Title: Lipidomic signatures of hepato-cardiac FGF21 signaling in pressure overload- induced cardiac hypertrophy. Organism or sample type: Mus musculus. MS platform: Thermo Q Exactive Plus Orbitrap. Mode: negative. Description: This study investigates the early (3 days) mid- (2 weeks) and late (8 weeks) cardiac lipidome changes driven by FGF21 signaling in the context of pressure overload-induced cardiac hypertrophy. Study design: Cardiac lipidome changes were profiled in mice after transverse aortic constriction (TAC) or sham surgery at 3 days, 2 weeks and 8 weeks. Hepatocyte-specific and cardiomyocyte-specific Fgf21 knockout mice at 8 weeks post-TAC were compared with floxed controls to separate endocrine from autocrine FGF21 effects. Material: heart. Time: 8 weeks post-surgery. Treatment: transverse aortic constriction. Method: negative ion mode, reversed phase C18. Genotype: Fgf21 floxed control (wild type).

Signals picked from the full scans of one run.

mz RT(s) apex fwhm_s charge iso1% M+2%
221.0927 988 7.4e4 41 - - -
193.0974 988 7.2e4 82 - - -
215.0820 988 7.1e4 25 - - -
379.2696 988 5.9e4 30 - - -
261.1247 988 6.2e4 7 - - -
177.8879 988 6.0e4 13 - - -
162.8873 989 6.7e4 13 - - -
160.8851 990 1.5e5 17 - - -
230.9313 990 1.0e5 92 - - -
221.8783 991 1.0e5 17 - - -
222.9994 991 9.0e4 57 - - -
175.8877 991 8.5e4 86 - - -
238.9321 991 8.0e4 11 - - -
597.0191 991 6.7e4 27 - - -
230.9881 991 6.3e4 6 - - -
599.0351 991 6.0e4 23 - - -
693.0383 991 6.2e4 44 - - -
158.8919 992 3.1e5 15 - - -
163.8865 992 1.6e5 61 - - -
161.8883 992 6.0e4 13 - - -
200.9393 993 2.6e5 105 - - -
178.8873 993 1.2e5 76 - - -
233.9303 993 1.2e5 18 - - -
305.0232 993 8.1e4 32 - - -
235.9306 993 7.6e4 98 - - -
164.9957 993 6.3e4 23 - - -
427.0413 993 6.0e4 20 - - -
859.5888 994 1.5e5 16 - - -
330.8576 994 1.1e5 12 - - -
417.0175 994 7.3e4 244 - - -
401.0427 994 6.8e4 21 - - -
483.0460 994 6.1e4 25 - - -
527.0152 995 6.3e4 38 - - -
347.0141 995 6.1e4 35 - - -
236.9300 995 1.6e5 87 - - -
234.9292 995 1.3e5 14 - - -
212.9973 996 7.9e4 20 - - -
254.0058 996 5.9e4 22 - - -
235.1449 999 1.1e5 13 - - -
265.1559 999 7.6e4 5 - - -
451.0030 999 6.6e4 13 - - -
155.8644 999 6.3e4 22 - - -
163.8391 999 1.8e5 6 - - -
189.8605 999 7.8e4 7 - - -
485.0249 999 7.3e4 64 - - -
194.8525 999 6.1e4 7 - - -
275.1405 1000 7.3e4 10 - - -
203.0818 1000 6.4e4 6 - - -
582.5306 1000 6.2e4 3 - - -
541.0511 1000 6.0e4 52 - - -
385.0114 1001 6.0e4 38 - - -
465.0181 1004 9.0e4 250 - - -
653.0453 1004 6.1e4 18 - - -
230.9879 1005 7.6e4 6 - - -
575.0534 1005 6.1e4 44 - - -
158.8919 1006 2.9e5 35 - - -
537.0183 1007 6.1e4 55 - - -
160.8408 1008 6.6e4 29 - - -
176.8866 1008 8.5e4 59 - - -
284.9974 1008 6.1e4 40 - - -
303.0076 1010 7.1e4 28 - - -
631.0413 1010 6.3e4 6 - - -
469.0296 1011 9.5e4 100 - - -
232.9296 1011 8.9e4 20 - - -
545.0258 1011 7.8e4 106 - - -
274.9961 1011 6.6e4 87 - - -
453.0187 1011 6.5e4 31 - - -
269.0023 1011 6.3e4 38 - - -
621.0386 1012 6.8e4 78 - - -
164.8880 1013 9.3e4 53 - - -
843.5937 1013 9.5e4 128 - - -
218.8772 1013 8.7e4 5 - - -
675.0477 1013 7.0e4 39 - - -
198.8636 1013 6.4e4 14 - - -
295.0014 1014 6.3e4 14 - - -
159.9776 1014 6.0e4 45 - - -
455.0144 1015 8.3e4 242 - - -
265.0107 1015 7.8e4 119 - - -
531.0269 1017 6.1e4 17 - - -
218.8774 1019 1.1e5 13 - - -
248.9957 1019 6.4e4 53 - - -
230.9882 1019 6.1e4 9 - - -
230.1030 1020 6.0e4 13 - - -
641.0455 1021 7.5e4 26 - - -
591.0480 1021 6.6e4 54 - - -
691.0426 1021 6.1e4 21 - - -
193.8147 1022 7.3e4 6 - - -
245.0043 1022 6.8e4 91 - - -
539.0349 1022 6.1e4 29 - - -
746.6155 1023 1.4e5 24 - - -
212.9973 1023 7.3e4 20 - - -
230.9876 1025 6.8e4 19 - - -
261.7753 1025 6.9e4 40 - - -
483.0458 1027 6.2e4 22 - - -
353.0247 1027 9.9e4 219 - - -
180.8894 1027 6.4e4 60 - - -
413.0261 1028 7.5e4 66 - - -
417.0374 1028 6.5e4 16 - - -
331.0029 1028 6.0e4 7 - - -
212.9973 1029 8.3e4 13 - - -
164.9958 1029 6.1e4 104 - - -
162.8873 1029 6.0e4 41 - - -
353.0049 1029 6.2e4 41 - - -
176.8584 1031 3.3e5 7 - - -
199.8502 1031 1.6e5 5 - - -
218.8773 1032 9.8e4 6 - - -
427.0215 1032 6.0e4 17 - - -
385.0314 1033 6.2e4 52 - - -
271.0213 1033 5.9e4 23 - - -
156.9798 1034 7.1e4 57 - - -
307.0025 1034 6.9e4 191 - - -
385.0116 1035 6.3e4 8 - - -
597.0189 1037 6.2e4 86 - - -
176.8584 1039 2.8e5 5 - - -
218.8773 1039 8.5e4 7 - - -
230.9883 1040 7.9e4 12 - - -
199.8503 1041 1.2e5 18 - - -
475.0222 1041 6.1e4 6 - - -
218.8773 1041 1.0e5 11 - - -
160.8409 1041 7.0e4 103 - - -
212.9973 1043 9.2e4 8 - - -
271.0213 1043 6.0e4 26 - - -
158.8919 1044 2.2e5 5 - - -
152.8854 1045 9.4e4 45 - - -
589.0323 1045 7.1e4 25 - - -
169.0071 1045 6.3e4 107 - - -
321.0182 1045 7.5e4 39 - - -
336.9935 1045 6.5e4 36 - - -
413.0060 1046 6.3e4 7 - - -
839.6200 1047 6.6e4 123 - - -
307.0024 1048 6.2e4 10 - - -
212.9973 1049 6.6e4 5 - - -
208.8485 1050 1.7e5 41 - - -
176.8584 1050 2.8e5 12 - - -
158.8919 1053 2.3e5 16 - - -
224.9981 1053 6.0e4 225 - - -
230.9882 1055 7.2e4 12 - - -
421.0122 1055 7.1e4 105 - - -
595.0228 1055 6.0e4 25 - - -
547.0217 1055 7.9e4 195 - - -
391.0024 1055 6.4e4 26 - - -
212.9973 1055 5.9e4 5 - - -
218.8774 1056 8.9e4 18 - - -
199.8502 1057 1.1e5 5 - - -
746.6143 1058 1.4e5 10 - - -
279.0065 1058 6.1e4 128 - - -
230.9880 1059 8.4e4 7 - - -
199.8502 1059 1.1e5 7 - - -
363.0095 1060 7.5e4 7 - - -
176.8584 1061 2.7e5 11 - - -
659.3433 1061 6.4e4 16 - - -
289.0119 1061 8.5e4 43 - - -
221.0242 1062 6.9e4 109 - - -
267.0064 1063 7.0e4 161 - - -
230.1031 1063 6.2e4 36 - - -
523.0400 1063 6.0e4 11 - - -
633.0376 1063 6.0e4 36 - - -
355.0203 1064 1.3e5 156 - - -
449.0237 1065 6.2e4 27 - - -
417.0174 1065 6.0e4 37 - - -
212.9973 1065 7.6e4 31 - - -
230.9881 1065 6.5e4 10 - - -
295.1377 1065 5.9e4 22 - - -
405.0173 1066 9.7e4 103 - - -
176.8584 1067 3.0e5 12 - - -
860.5917 1068 1.4e5 101 - - -
199.8502 1068 1.0e5 10 - - -
162.9976 1069 8.9e4 105 - - -
158.8919 1071 2.0e5 9 - - -
477.0182 1071 6.1e4 8 - - -
445.0121 1071 6.7e4 22 - - -
307.0025 1071 6.5e4 90 - - -
746.6143 1072 1.3e5 6 - - -
271.0212 1072 7.6e4 36 - - -
573.0573 1072 6.8e4 16 - - -
381.0202 1073 7.7e4 114 - - -
230.9870 1073 7.2e4 7 - - -
485.0248 1073 6.6e4 86 - - -
332.9985 1074 6.7e4 131 - - -
218.8773 1075 8.7e4 12 - - -
423.0082 1075 7.2e4 89 - - -
517.0310 1075 6.5e4 19 - - -
172.8887 1075 6.4e4 33 - - -
158.8919 1076 2.2e5 10 - - -
230.9877 1076 6.5e4 12 - - -
509.0245 1076 5.9e4 30 - - -
245.0042 1078 6.5e4 26 - - -
347.0140 1078 6.1e4 38 - - -
199.8502 1078 9.7e4 5 - - -
437.0234 1079 9.3e4 17 - - -
693.0383 1079 6.4e4 33 - - -
435.0278 1079 6.1e4 63 - - -
301.0120 1080 7.5e4 153 - - -
199.8502 1081 9.5e4 7 - - -
619.0421 1081 6.2e4 43 - - -
183.0083 1081 6.0e4 7 - - -
341.0042 1082 1.2e5 121 - - -
513.0193 1082 6.6e4 110 - - -
218.8774 1084 7.9e4 13 - - -
268.9858 1084 7.6e4 159 - - -
